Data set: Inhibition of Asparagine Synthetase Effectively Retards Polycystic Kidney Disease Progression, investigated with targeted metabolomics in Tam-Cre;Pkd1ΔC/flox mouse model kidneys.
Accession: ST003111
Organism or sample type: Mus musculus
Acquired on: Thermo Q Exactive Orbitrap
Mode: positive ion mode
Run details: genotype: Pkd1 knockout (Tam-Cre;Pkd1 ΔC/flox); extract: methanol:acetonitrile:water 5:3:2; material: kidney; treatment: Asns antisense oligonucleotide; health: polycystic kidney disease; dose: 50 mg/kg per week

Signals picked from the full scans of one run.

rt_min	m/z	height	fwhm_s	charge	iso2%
1.84	174.022	6.5e5	2	-	-
1.84	171.099	5.9e5	1	-	-
1.84	275.011	5.9e5	1	-	-
1.84	317.189	5.6e5	1	-	-
1.84	213.142	5.1e5	2	-	-
1.84	413.043	5.1e5	1	-	-
1.84	225.109	4.8e5	1	-	-
1.84	329.159	4.7e5	84	-	-
1.84	158.523	4.5e5	1	-	-
1.84	230.139	4.3e5	2	-	-
1.84	449.108	4.2e5	1	-	-
1.84	363.238	4.1e5	3	-	-
1.84	176.038	4.0e5	1	-	-
1.84	214.107	3.7e5	1	-	-
1.84	196.097	3.2e5	1	-	-
1.84	385.220	3.1e5	1	-	-
1.84	212.012	3.0e5	1	-	-
1.84	177.164	2.9e5	1	-	-
1.84	371.131	2.7e5	2	-	-
1.84	231.022	2.7e5	1	-	-
1.84	235.133	2.4e5	3	-	-
1.84	262.111	2.3e5	2	-	-
1.84	319.139	2.2e5	1	-	-
1.84	152.071	2.2e5	1	-	-
1.84	212.128	2.2e5	2	-	-
1.84	502.192	2.1e5	1	-	-
1.84	878.751	2.0e5	2	-	-
1.84	430.332	1.8e5	2	-	-
1.84	281.175	1.7e5	2	-	-
1.84	798.956	1.7e5	3	-	-
1.84	149.117	1.7e5	1	-	-
1.84	265.104	1.6e5	2	-	-
1.84	213.185	1.5e5	1	-	-
1.84	232.154	1.4e5	4	-	-
1.84	282.131	1.3e5	2	-	-
1.84	366.176	1.3e5	2	-	-
1.84	778.554	1.3e5	2	-	-
1.84	221.154	1.3e5	7	-	-
1.84	259.152	1.3e5	2	-	-
1.84	195.102	1.2e5	4	-	-
1.84	274.201	1.2e5	1	-	-
1.84	149.096	1.2e5	4	-	-
1.84	292.014	1.1e5	1	-	-
1.84	309.131	1.0e5	3	-	-
1.84	265.180	1.0e5	5	-	-
1.84	107.086	9.4e4	2	-	-
1.84	267.159	9.3e4	4	-	-
1.84	283.154	8.7e4	6	-	-
1.84	113.096	7.0e5	1	-	-
1.84	192.065	4.5e5	2	-	-
1.84	211.133	4.5e5	4	-	-
1.84	224.128	3.3e5	4	-	-
1.84	255.159	3.2e5	3	-	-
1.84	254.175	2.6e5	1	-	-
1.84	243.123	2.5e5	3	-	-
1.84	939.925	2.2e5	3	-	-
1.84	266.136	2.1e5	4	-	-
1.84	224.092	1.9e5	1	-	-
1.84	123.117	1.8e5	3	-	-
1.84	159.044	1.7e5	1	-	-
1.84	266.102	1.6e5	1	-	-
1.84	229.144	1.6e5	6	-	-
1.84	939.638	1.5e5	2	-	-
1.84	417.175	1.4e5	3	-	-
1.84	505.975	1.4e5	1	-	-
1.84	822.435	1.3e5	4	-	-
1.84	77.999	1.3e5	18	-	-
1.84	223.097	1.1e5	4	-	-
1.84	295.115	9.7e4	2	-	-
1.84	436.160	6.7e5	2	1	-
1.84	172.097	5.7e5	2	-	-
1.84	110.522	3.9e5	1	-	-
1.84	305.111	3.1e5	1	-	-
1.84	251.103	2.8e5	1	-	-
1.84	362.254	2.7e5	2	-	-
1.84	398.254	2.7e5	2	-	-
1.84	290.142	2.4e5	2	-	-
1.84	290.178	2.4e5	1	-	-
1.84	195.138	2.0e5	6	-	-
1.84	247.087	1.9e5	2	-	-
1.84	273.170	1.8e5	2	-	-
1.84	392.228	1.6e5	1	-	-
1.84	102.092	1.2e5	7	-	-
1.84	570.354	1.2e5	1	-	-
1.84	286.201	1.1e5	1	-	-
1.84	264.122	1.1e5	3	-	-
1.84	155.070	9.6e4	10	-	-
1.85	226.144	1.4e6	2	1	-
1.85	76.039	8.4e5	1	-	-
1.85	204.105	8.0e5	1	-	-
1.85	242.139	7.2e5	2	1	-
1.85	264.127	4.7e5	1	-	-
1.85	245.138	3.6e5	2	-	-
1.85	265.097	3.6e5	3	-	-
1.85	176.071	2.7e5	1	-	-
1.85	244.096	2.3e5	1	-	-
1.85	257.168	2.1e5	2	-	-
1.85	91.054	1.8e5	1	-	-
1.85	290.160	1.8e5	3	-	-
1.85	385.186	1.8e5	4	-	-
